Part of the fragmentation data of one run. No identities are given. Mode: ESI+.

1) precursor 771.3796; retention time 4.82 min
498.2862 = 17 | 480.2748 = 29 | 463.2650 = 23 | 462.2639 = 100 | 356.1320 = 57 | 337.2508 = 21 | 304.1706 = 25 | 303.1684 = 93 | 181.1055 = 14 | 180.1009 = 87

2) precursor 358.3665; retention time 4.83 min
358.3646 = 100 | 356.2609 = 4 | 299.1594 = 4 | 241.0967 = 4 | 210.1079 = 7 | 202.2156 = 35 | 184.2042 = 20 | 136.0526 = 8 | 125.0571 = 5

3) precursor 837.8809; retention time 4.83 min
503.3162 = 10 | 498.2871 = 21 | 480.2738 = 21 | 465.2868 = 14 | 464.2725 = 16 | 463.2657 = 16 | 462.2668 = 26 | 431.3125 = 18 | 280.1368 = 25 | 279.1321 = 100

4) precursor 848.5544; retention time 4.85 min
516.2979 = 10 | 498.2869 = 27 | 481.2807 = 12 | 480.2754 = 41 | 465.2668 = 6 | 464.2684 = 17 | 463.2689 = 32 | 462.2649 = 100 | 338.2536 = 5 | 337.2522 = 16

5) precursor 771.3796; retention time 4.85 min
498.2794 = 11 | 481.2161 = 16 | 480.2789 = 45 | 463.2722 = 30 | 462.2654 = 100 | 356.1349 = 42 | 337.2482 = 15 | 304.1711 = 21 | 303.1692 = 90 | 180.1015 = 60

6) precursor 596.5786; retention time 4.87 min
594.3344 = 20 | 593.3374 = 20 | 364.1429 = 20 | 344.1732 = 15 | 263.1033 = 37 | 246.0915 = 17 | 235.1067 = 100 | 147.0754 = 18 | 129.1039 = 15 | 120.0804 = 22

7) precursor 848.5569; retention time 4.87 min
516.2936 = 10 | 499.2880 = 7 | 498.2933 = 28 | 481.2798 = 11 | 480.2768 = 53 | 464.2712 = 13 | 463.2732 = 31 | 462.2638 = 100 | 338.2537 = 9 | 337.2490 = 18

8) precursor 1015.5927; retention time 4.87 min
538.2766 = 11 | 516.2993 = 55 | 499.2912 = 29 | 498.2882 = 100 | 482.2866 = 22 | 481.2794 = 21 | 480.2759 = 98 | 464.2807 = 39 | 463.2719 = 28 | 462.2664 = 94

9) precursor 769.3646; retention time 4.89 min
480.2813 = 6 | 479.2006 = 15 | 468.2443 = 10 | 462.2644 = 15 | 356.1293 = 9 | 304.1709 = 20 | 303.1693 = 100 | 291.1681 = 8 | 181.1044 = 7 | 180.1010 = 71

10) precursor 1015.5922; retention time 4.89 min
517.3020 = 17 | 516.2947 = 52 | 499.2879 = 25 | 498.2863 = 95 | 482.2888 = 14 | 481.2778 = 14 | 480.2749 = 100 | 464.2794 = 33 | 463.2712 = 21 | 462.2663 = 85

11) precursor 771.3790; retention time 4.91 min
480.2760 = 9 | 479.1996 = 22 | 462.2629 = 19 | 356.1313 = 19 | 305.1818 = 8 | 304.1726 = 23 | 303.1682 = 100 | 291.1689 = 9 | 181.1044 = 8 | 180.1017 = 84

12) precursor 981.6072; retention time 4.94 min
516.2957 = 20 | 498.2853 = 43 | 480.2758 = 36 | 467.3179 = 27 | 466.3137 = 100 | 462.2645 = 53 | 448.3021 = 54 | 431.2964 = 30 | 430.2918 = 87 | 412.2808 = 66

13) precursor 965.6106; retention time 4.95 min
498.2849 = 18 | 467.3155 = 28 | 466.3130 = 80 | 464.2800 = 19 | 449.3058 = 17 | 448.3004 = 50 | 431.2959 = 25 | 430.2918 = 100 | 413.2832 = 26 | 412.2798 = 98

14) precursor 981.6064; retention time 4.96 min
498.2852 = 37 | 480.2732 = 39 | 467.3181 = 28 | 466.3123 = 92 | 462.2633 = 50 | 448.3022 = 54 | 431.2938 = 24 | 430.2916 = 100 | 413.2839 = 18 | 412.2820 = 73

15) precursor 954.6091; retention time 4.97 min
489.2987 = 29 | 488.2952 = 100 | 468.3203 = 23 | 467.3175 = 43 | 466.3140 = 34 | 448.3038 = 15 | 431.2954 = 14 | 430.2923 = 21 | 413.2850 = 12 | 412.2826 = 17

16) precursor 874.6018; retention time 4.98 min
467.3163 = 8 | 466.3137 = 30 | 449.3059 = 7 | 448.3026 = 27 | 432.2986 = 4 | 431.2966 = 22 | 430.2925 = 75 | 413.2855 = 29 | 412.2815 = 100 | 337.2510 = 15

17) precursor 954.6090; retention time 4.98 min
489.2991 = 31 | 488.2952 = 100 | 468.3202 = 23 | 467.3165 = 42 | 466.3145 = 36 | 448.3046 = 15 | 431.2968 = 15 | 430.2924 = 20 | 413.2865 = 14 | 412.2809 = 19

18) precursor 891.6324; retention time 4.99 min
488.2970 = 20 | 467.3175 = 26 | 466.3140 = 100 | 449.3071 = 8 | 448.3017 = 41 | 431.2945 = 15 | 430.2916 = 59 | 413.2843 = 9 | 412.2808 = 47 | 337.2516 = 8

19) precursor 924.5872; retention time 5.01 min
923.0132 = 24 | 922.0109 = 100 | 516.2957 = 21 | 499.2902 = 15 | 498.2892 = 44 | 481.2720 = 22 | 480.2754 = 59 | 463.2616 = 27 | 462.2650 = 79 | 337.2515 = 15

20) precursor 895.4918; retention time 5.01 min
895.5027 = 11 | 489.3040 = 34 | 488.2970 = 100 | 487.3093 = 12 | 480.2764 = 12 | 468.3164 = 19 | 467.3201 = 26 | 466.3149 = 72 | 448.3103 = 21 | 430.2942 = 17

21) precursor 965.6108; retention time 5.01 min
498.2825 = 33 | 480.2744 = 25 | 467.3154 = 32 | 466.3147 = 100 | 462.2642 = 29 | 448.3046 = 52 | 431.2973 = 31 | 430.2928 = 96 | 413.2837 = 26 | 412.2812 = 68

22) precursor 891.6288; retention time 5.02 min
498.2856 = 18 | 480.2729 = 24 | 467.3239 = 36 | 466.3141 = 100 | 464.2812 = 19 | 462.2653 = 21 | 448.3063 = 30 | 431.2902 = 20 | 430.2958 = 46 | 412.2831 = 45

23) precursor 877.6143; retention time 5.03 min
468.3136 = 9 | 467.3207 = 35 | 466.3144 = 100 | 449.3087 = 8 | 448.3036 = 34 | 431.2953 = 16 | 430.2938 = 49 | 413.2870 = 15 | 412.2824 = 41 | 337.2527 = 8

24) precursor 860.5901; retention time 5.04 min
467.3202 = 20 | 466.3115 = 80 | 448.3030 = 46 | 431.2987 = 34 | 430.2954 = 87 | 414.2977 = 36 | 413.2926 = 44 | 412.2822 = 100 | 395.2869 = 69 | 337.2539 = 22

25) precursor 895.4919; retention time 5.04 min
489.3006 = 24 | 488.2985 = 86 | 484.3456 = 19 | 483.3426 = 24 | 480.3315 = 25 | 467.3190 = 41 | 466.3127 = 100 | 448.3022 = 23 | 447.3144 = 18 | 373.2748 = 27

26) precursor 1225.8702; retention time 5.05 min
818.5841 = 7 | 817.5818 = 20 | 412.3034 = 3 | 392.2869 = 8 | 391.2826 = 28 | 375.2770 = 4 | 374.2759 = 27 | 373.2713 = 100 | 356.2652 = 4 | 355.2616 = 21

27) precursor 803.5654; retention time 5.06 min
412.3045 = 8 | 377.2663 = 9 | 373.2744 = 9 | 360.2578 = 12 | 359.2562 = 74 | 356.2653 = 3 | 355.2627 = 13 | 342.2481 = 24 | 341.2468 = 100 | 323.2346 = 7

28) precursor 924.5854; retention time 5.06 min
922.0138 = 54 | 517.2922 = 22 | 516.2975 = 42 | 499.2890 = 21 | 498.2873 = 63 | 481.2668 = 52 | 480.2764 = 86 | 464.2714 = 30 | 463.2573 = 62 | 462.2659 = 100

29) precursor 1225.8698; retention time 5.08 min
818.5775 = 9 | 817.5822 = 14 | 412.3041 = 6 | 392.2857 = 7 | 391.2825 = 24 | 389.2678 = 5 | 375.2776 = 5 | 374.2754 = 22 | 373.2713 = 100 | 355.2605 = 19

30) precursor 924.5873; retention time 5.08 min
922.0104 = 78 | 516.2953 = 28 | 500.3030 = 33 | 498.2855 = 50 | 482.2893 = 71 | 481.2701 = 33 | 480.2752 = 64 | 464.2780 = 100 | 463.2561 = 40 | 462.2649 = 80

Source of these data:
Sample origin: Mus musculus
Acquired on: maXis 4G
Preparation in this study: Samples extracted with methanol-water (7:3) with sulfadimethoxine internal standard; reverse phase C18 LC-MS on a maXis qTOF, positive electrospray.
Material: jejunum
Extract: methanol-water (7:3)
Treatment: glycocholic acid gavage
Project: Bile acids gavage experiment
Accession: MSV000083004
